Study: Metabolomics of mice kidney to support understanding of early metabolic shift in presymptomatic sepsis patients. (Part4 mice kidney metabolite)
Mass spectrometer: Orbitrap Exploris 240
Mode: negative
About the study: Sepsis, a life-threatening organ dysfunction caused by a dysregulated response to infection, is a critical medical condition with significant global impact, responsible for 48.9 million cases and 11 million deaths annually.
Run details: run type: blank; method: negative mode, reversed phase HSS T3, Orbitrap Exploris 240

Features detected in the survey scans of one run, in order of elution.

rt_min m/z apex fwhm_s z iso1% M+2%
9.65 556.720 3.0e4 16 - - -
9.65 195.855 2.9e4 14 - - -
9.66 384.874 3.8e4 4 - - -
9.66 624.754 3.6e4 31 - - -
9.66 464.803 3.5e4 15 - - -
9.67 622.760 5.1e4 4 - - -
9.67 191.932 4.9e4 6 - - -
9.67 239.870 2.8e4 5 - - -
9.68 464.164 3.4e4 7 - - -
9.68 425.170 3.3e4 16 - - -
9.68 417.849 3.0e4 13 - - -
9.68 321.872 2.9e4 6 - - -
9.68 557.813 2.9e4 7 - - -
9.68 159.947 2.9e4 3 - - -
9.69 426.829 3.8e4 44 - - -
9.69 102.957 3.5e4 5 - - -
9.69 519.778 3.2e4 23 - - -
9.69 413.195 3.2e4 11 - - -
9.69 468.816 3.0e4 5 - - -
9.69 227.796 2.9e4 9 - - -
9.70 393.894 5.1e4 179 - - -
9.70 274.960 3.1e4 15 - - -
9.70 386.859 2.5e4 7 - - -
9.71 219.845 4.9e4 59 - - -
9.71 218.817 3.5e4 5 - - -
9.71 672.780 3.4e4 9 - - -
9.71 550.800 3.3e4 16 - - -
9.71 474.780 2.7e4 7 - - -
9.73 324.908 3.3e4 6 - - -
9.73 464.880 3.0e4 9 - - -
9.73 348.839 2.8e4 5 - - -
9.75 507.876 4.6e4 52 - - -
9.75 463.890 4.1e4 44 - - -
9.75 654.805 4.0e4 50 - - -
9.75 101.981 3.0e4 9 - - -
9.75 126.905 2.9e4 6 - - -
9.76 517.779 3.4e4 16 - - -
9.76 184.890 3.1e4 5 - - -
9.76 343.893 2.5e4 4 - - -
9.77 500.784 5.4e4 5 - - -
9.77 583.810 3.1e4 8 - - -
9.77 256.921 2.8e4 7 - - -
9.78 257.919 5.3e4 24 - - -
9.78 328.891 3.3e4 24 - - -
9.78 187.904 2.8e4 7 - - -
9.78 320.833 2.6e4 5 - - -
9.79 233.890 4.5e4 5 - - -
9.79 216.870 4.2e4 22 - - -
9.79 202.929 4.1e4 16 - - -
9.79 372.901 3.8e4 5 - - -
9.79 157.863 3.2e4 13 - - -
9.80 624.706 3.9e4 9 - - -
9.80 754.739 3.6e4 21 - - -
9.80 260.902 3.0e4 5 - - -
9.80 308.863 2.8e4 7 - - -
9.81 102.934 7.9e4 60 - - -
9.81 209.919 3.4e4 13 - - -
9.81 355.850 3.2e4 6 - - -
9.81 239.067 2.6e4 6 - - -
9.81 266.919 2.5e4 7 - - -
9.82 604.792 4.8e4 141 - - -
9.82 159.947 3.2e4 13 - - -
9.82 644.851 3.1e4 11 - - -
9.82 426.103 3.0e4 8 - - -
9.83 462.878 7.6e4 51 - - -
9.83 738.767 3.7e4 22 - - -
9.85 398.887 4.5e4 95 - - -
9.85 319.890 2.9e4 7 - - -
9.86 235.827 1.4e5 3 - - -
9.86 259.872 1.0e5 3 - - -
9.86 142.929 9.8e4 3 - - -
9.86 199.851 9.6e4 3 - - -
9.86 222.841 8.3e4 3 - - -
9.86 174.951 6.9e4 5 - - -
9.86 229.862 5.9e4 10 - - -
9.86 116.921 5.6e4 7 - - -
9.86 358.841 5.3e4 119 - - -
9.86 114.949 5.2e4 27 - - -
9.86 120.908 4.9e4 21 - - -
9.86 262.858 4.9e4 24 - - -
9.86 102.942 4.7e4 12 - - -
9.86 433.871 4.3e4 5 - - -
9.86 136.906 4.0e4 96 - - -
9.86 141.936 3.8e4 6 - - -
9.86 793.691 3.7e4 24 - - -
9.86 251.915 3.7e4 10 - - -
9.86 147.935 3.6e4 9 - - -
9.86 128.871 3.3e4 11 - - -
9.86 266.896 3.0e4 11 - - -
9.86 579.812 2.8e4 5 - - -
9.86 191.936 2.8e4 3 - - -
9.87 305.870 4.2e4 28 - - -
9.87 199.887 3.4e4 10 - - -
9.87 203.074 3.2e4 11 - - -
9.87 766.694 3.0e4 3 - - -
9.87 678.796 2.8e4 9 - - -
9.88 87.925 3.3e4 11 - - -
9.89 324.835 4.2e4 72 - - -
9.89 191.932 4.1e4 16 - - -
9.89 250.884 4.0e4 19 - - -
9.89 414.851 3.6e4 33 - - -
9.89 407.879 3.1e4 8 - - -
9.90 522.776 3.3e4 9 - - -
9.90 84.991 3.2e4 16 - - -
9.90 611.717 2.9e4 8 - - -
9.90 189.940 2.8e4 7 - - -
9.90 218.952 2.7e4 6 - - -
9.91 478.777 4.7e4 107 - - -
9.91 293.179 3.9e4 33 - - -
9.91 318.798 3.2e4 10 - - -
9.91 232.840 2.8e4 5 - - -
9.92 672.779 4.3e4 3 - - -
9.92 425.170 3.9e4 17 - - -
9.92 333.865 3.8e4 6 - - -
9.92 124.891 3.6e4 9 - - -
9.92 451.808 3.5e4 28 - - -
9.92 860.678 3.2e4 6 - - -
9.92 210.916 3.2e4 7 - - -
9.92 261.881 2.8e4 18 - - -
9.92 644.850 2.8e4 5 - - -
9.92 309.174 2.7e4 4 - - -
9.93 418.846 4.6e4 5 - - -
9.93 256.921 3.0e4 9 - - -
9.93 157.863 2.5e4 7 - - -
9.93 367.877 2.5e4 7 - - -
9.94 349.903 4.4e4 39 - - -
9.94 186.853 4.1e4 42 - - -
9.94 357.922 3.7e4 28 - - -
9.94 327.831 3.4e4 16 - - -
9.94 202.929 2.7e4 5 - - -
9.96 151.884 5.3e4 97 - - -
9.96 308.864 4.7e4 9 - - -
9.96 206.855 3.2e4 15 - - -
9.97 215.934 4.0e4 21 - - -
9.97 541.823 3.7e4 4 - - -
9.97 464.803 3.3e4 11 - - -
9.97 250.884 2.9e4 7 - - -
9.97 170.833 2.8e4 3 - - -
9.98 596.010 1.3e5 3 1 38 63
9.98 256.867 4.2e4 61 - - -
9.98 464.880 2.7e4 12 - - -
9.99 178.905 3.7e4 8 - - -
9.99 155.897 3.2e4 14 - - -
9.99 248.922 2.9e4 4 - - -
9.99 187.936 2.7e4 8 - - -
10.00 475.175 6.4e4 5 - - -
10.00 209.919 3.6e4 4 - - -
10.00 321.872 3.6e4 14 - - -
10.00 208.977 2.9e4 7 - - -
10.01 485.131 5.7e4 5 - - -
10.01 424.178 3.6e4 8 - - -
10.01 553.118 3.5e4 4 - - -
10.01 130.984 3.4e4 7 - - -
10.01 148.939 3.1e4 6 - - -
10.02 325.907 4.1e4 53 - - -
10.02 557.871 3.9e4 27 - - -
10.02 232.840 3.2e4 4 - - -
10.02 238.858 3.1e4 14 - - -
10.02 223.951 2.8e4 7 - - -
10.02 173.876 2.8e4 9 - - -
10.02 159.887 2.7e4 5 - - -
10.02 388.889 2.6e4 9 - - -
10.03 474.192 4.4e4 82 - - -
10.04 299.096 7.4e4 4 - - -
10.04 390.098 6.7e4 3 - - -
10.04 353.849 4.7e4 74 - - -
10.04 115.957 4.2e4 8 - - -
10.04 190.888 3.8e4 52 - - -
10.04 617.767 3.3e4 5 - - -
10.04 330.899 2.7e4 3 - - -
10.05 318.070 7.8e4 4 - - -
10.05 486.786 4.7e4 58 - - -
10.05 147.935 2.6e4 10 - - -
10.06 550.799 5.0e4 28 - - -
10.06 297.864 4.2e4 9 - - -
10.06 230.905 3.8e4 9 - - -
10.06 482.811 3.7e4 7 - - -
10.06 355.158 3.6e4 5 - - -
10.06 159.947 2.8e4 4 - - -
10.06 624.804 2.5e4 3 - - -
10.06 355.849 2.5e4 5 - - -
10.08 672.779 4.3e4 9 - - -
10.08 624.707 3.5e4 12 - - -
10.08 418.846 3.3e4 11 - - -
10.08 754.739 3.2e4 5 - - -
10.08 678.797 3.2e4 5 - - -
10.08 644.850 3.1e4 5 - - -
10.09 294.880 4.3e4 75 - - -
10.09 357.922 4.2e4 70 - - -
10.10 223.901 1.2e5 29 - - -
10.10 425.170 4.5e4 23 - - -
10.10 203.074 4.1e4 22 - - -
10.10 131.935 3.9e4 31 - - -
10.10 260.902 3.8e4 11 - - -
10.10 248.922 2.9e4 4 - - -
10.10 525.771 2.9e4 9 - - -
10.10 319.890 2.6e4 7 - - -
10.11 224.908 4.4e4 21 - - -
10.11 611.717 3.2e4 5 - - -
10.11 320.833 2.8e4 13 - - -
10.11 407.879 2.8e4 5 - - -
10.12 350.858 7.1e4 11 - - -
10.12 527.808 7.0e4 12 - - -
10.12 158.939 5.4e4 40 - - -
10.12 146.884 4.7e4 31 - - -
10.12 597.790 4.4e4 7 - - -
10.12 102.942 4.4e4 13 - - -
10.12 172.909 4.1e4 69 - - -
10.12 738.767 3.9e4 12 - - -
10.12 160.893 3.6e4 21 - - -
10.12 290.890 3.0e4 9 - - -
10.13 176.949 3.1e4 22 - - -
10.14 519.778 4.2e4 21 - - -
10.15 500.784 4.8e4 19 - - -
10.15 414.851 3.6e4 37 - - -
10.15 181.907 3.1e4 8 - - -
10.15 199.894 3.0e4 3 - - -
10.16 330.899 3.2e4 5 - - -
10.16 324.908 2.8e4 8 - - -
10.18 271.874 5.1e4 46 - - -
10.18 162.934 3.7e4 36 - - -
10.18 517.779 3.2e4 5 - - -
10.18 384.874 3.2e4 15 - - -
10.18 392.869 2.8e4 4 - - -
10.18 75.009 2.8e4 9 - - -
10.19 304.915 5.1e4 11 - - -
10.19 175.961 5.1e4 5 - - -
10.19 195.855 3.9e4 22 - - -
10.19 221.842 3.4e4 9 - - -
10.19 147.939 3.2e4 41 - - -
10.20 199.851 4.8e4 13 - - -
10.20 115.903 4.3e4 59 - - -
10.20 374.132 3.8e4 22 - - -
10.20 611.717 3.4e4 6 - - -
10.20 464.163 3.2e4 29 - - -
10.20 215.922 3.2e4 8 - - -
10.20 232.840 2.9e4 9 - - -
10.20 336.879 2.6e4 6 - - -
10.21 223.901 1.2e5 4 - - -
10.21 410.812 5.5e4 30 - - -
10.21 126.874 4.8e4 77 - - -
10.21 216.883 4.1e4 65 - - -
10.21 186.934 3.6e4 36 - - -
10.21 233.890 3.3e4 13 - - -
10.21 220.945 3.3e4 8 - - -
10.21 474.780 2.6e4 7 - - -
10.22 101.981 4.0e4 24 - - -
10.22 403.849 3.4e4 8 - - -
10.22 135.895 3.3e4 5 - - -
10.22 141.936 2.9e4 20 - - -
10.22 341.195 2.8e4 5 - - -
10.23 407.187 4.5e4 5 - - -
10.23 164.836 4.4e4 32 - - -
10.23 426.829 4.2e4 43 - - -
10.23 204.018 4.1e4 58 - - -
10.23 173.876 3.9e4 8 - - -
10.23 404.954 3.5e4 7 - - -
10.24 266.896 3.4e4 18 - - -
10.24 199.887 3.3e4 5 - - -
10.24 657.717 3.1e4 7 - - -
10.24 228.897 2.5e4 11 - - -
10.25 312.836 7.9e4 9 - - -
10.25 86.947 5.4e4 95 - - -
10.25 263.866 4.8e4 72 - - -
10.25 778.710 3.5e4 5 - - -
10.25 147.935 3.3e4 28 - - -
10.25 690.747 3.1e4 5 - - -
10.25 251.852 3.0e4 15 - - -
10.25 147.942 2.9e4 4 - - -
10.25 206.966 2.7e4 7 - - -
10.26 288.936 4.1e4 27 - - -
10.26 579.812 3.4e4 11 - - -
10.26 413.195 2.9e4 3 - - -
10.27 462.878 6.8e4 14 - - -
10.27 209.919 4.7e4 3 - - -
10.27 121.923 4.2e4 25 - - -
10.27 327.831 4.0e4 5 - - -
10.27 520.910 3.9e4 26 - - -
10.27 518.831 3.8e4 7 - - -
10.27 339.807 3.5e4 15 - - -
10.27 187.098 3.4e4 30 - - -
10.27 238.858 3.1e4 15 - - -
10.27 330.899 2.9e4 4 - - -
10.29 186.853 4.3e4 84 - - -
10.29 624.707 3.6e4 16 - - -
10.29 464.803 3.4e4 12 - - -
10.29 297.925 3.3e4 6 - - -
10.29 102.957 3.2e4 7 - - -
10.29 181.907 3.1e4 12 - - -
10.29 276.896 2.7e4 8 - - -
10.31 654.805 3.5e4 34 - - -
10.31 278.889 3.5e4 9 - - -
10.31 191.946 3.2e4 15 - - -
10.31 306.908 3.1e4 8 - - -
10.31 159.887 2.9e4 3 - - -
10.31 199.894 2.9e4 6 - - -
10.32 166.994 3.3e4 7 - - -
10.32 130.984 3.3e4 25 - - -
10.32 333.864 2.6e4 5 - - -
10.33 215.934 4.4e4 8 - - -
10.33 289.895 4.4e4 42 - - -
10.33 210.867 3.6e4 7 - - -
10.34 355.849 3.4e4 11 - - -
10.34 394.817 3.2e4 9 - - -
10.34 426.103 3.2e4 5 - - -
10.34 778.711 3.0e4 14 - - -
10.34 115.957 2.8e4 8 - - -
10.34 187.889 2.6e4 6 - - -
10.34 320.833 2.5e4 5 - - -
10.35 182.902 4.5e4 55 - - -
10.35 611.718 3.9e4 15 - - -
10.35 128.871 3.6e4 8 - - -
10.35 482.811 2.7e4 11 - - -
10.36 199.851 6.1e4 9 - - -
10.36 597.789 4.4e4 19 - - -
10.36 227.796 4.0e4 10 - - -
10.36 135.895 4.0e4 9 - - -
10.36 260.902 3.7e4 47 - - -
10.36 557.871 3.7e4 9 - - -
10.36 159.947 3.7e4 4 - - -
10.36 228.897 3.4e4 5 - - -
10.36 418.845 3.4e4 5 - - -
10.36 672.780 3.1e4 8 - - -
10.36 437.814 3.0e4 4 - - -
10.36 187.904 2.8e4 9 - - -
10.36 561.865 2.8e4 10 - - -
10.36 336.879 2.5e4 5 - - -
10.37 175.962 6.3e4 9 - - -
10.37 673.742 5.5e4 50 - - -
10.37 302.874 4.3e4 18 - - -
10.37 231.871 3.8e4 25 - - -
10.37 251.938 3.7e4 13 - - -
10.37 75.009 3.3e4 11 - - -
10.37 325.907 3.3e4 26 - - -
10.37 189.940 2.9e4 13 - - -
10.37 583.811 2.8e4 10 - - -
10.37 236.920 2.5e4 9 - - -
10.38 754.739 3.4e4 19 - - -
10.38 324.908 3.3e4 6 - - -
10.38 251.852 2.9e4 4 - - -
10.40 372.901 3.6e4 32 - - -
10.40 498.849 2.6e4 3 - - -
10.41 462.878 7.9e4 11 - - -
10.41 486.786 4.0e4 15 - - -
10.41 463.891 3.9e4 5 - - -
10.41 176.949 3.6e4 21 - - -
10.41 210.867 3.0e4 5 - - -
10.42 556.720 3.6e4 31 - - -
10.42 748.724 3.4e4 7 - - -
10.42 117.000 3.3e4 11 - - -
10.42 278.890 3.2e4 10 - - -
10.42 221.842 2.7e4 7 - - -
10.43 104.929 5.3e4 15 - - -
10.43 327.831 4.6e4 26 - - -
10.43 474.781 3.6e4 13 - - -
10.43 159.887 3.6e4 7 - - -
10.43 339.807 3.2e4 5 - - -
10.44 162.934 3.5e4 13 - - -
10.44 588.820 3.5e4 5 - - -
10.44 299.259 3.3e4 11 - - -
10.44 130.940 3.3e4 13 - - -
10.44 321.872 3.3e4 3 - - -
10.44 500.784 3.2e4 6 - - -
10.44 224.908 3.2e4 3 - - -
10.44 149.004 3.1e4 61 - - -
10.45 619.767 4.2e4 49 - - -
10.45 199.887 3.2e4 11 - - -
10.45 173.876 2.9e4 9 - - -
10.45 134.988 2.6e4 6 - - -
10.47 191.932 4.0e4 25 - - -
10.47 538.826 2.7e4 10 - - -
10.48 175.962 5.0e4 11 - - -
10.48 224.909 3.7e4 13 - - -
10.48 233.890 3.4e4 8 - - -
10.48 155.897 3.2e4 15 - - -
10.48 250.884 3.1e4 7 - - -
10.48 101.981 2.9e4 3 - - -
10.49 304.915 5.2e4 19 - - -
10.49 232.840 3.0e4 16 - - -
10.50 403.849 2.7e4 5 - - -
10.52 120.908 5.4e4 51 - - -
10.52 114.949 4.1e4 30 - - -
10.53 215.934 4.4e4 13 - - -
10.53 562.777 3.6e4 5 - - -
10.53 355.158 2.9e4 5 - - -
10.53 488.778 2.7e4 13 - - -
10.53 146.927 2.7e4 5 - - -
10.53 306.908 2.7e4 12 - - -
10.54 136.984 4.2e4 54 - - -
10.54 538.801 3.5e4 12 - - -
10.54 266.919 2.8e4 4 - - -
10.54 187.889 2.7e4 9 - - -
10.54 355.849 2.6e4 7 - - -
10.54 177.952 2.5e4 4 - - -
10.55 160.893 3.5e4 20 - - -
10.55 308.864 3.1e4 8 - - -
10.56 100.953 3.4e4 9 - - -
10.56 155.897 2.9e4 9 - - -
10.56 319.890 2.7e4 15 - - -
10.57 469.284 1.2e5 6 - - -
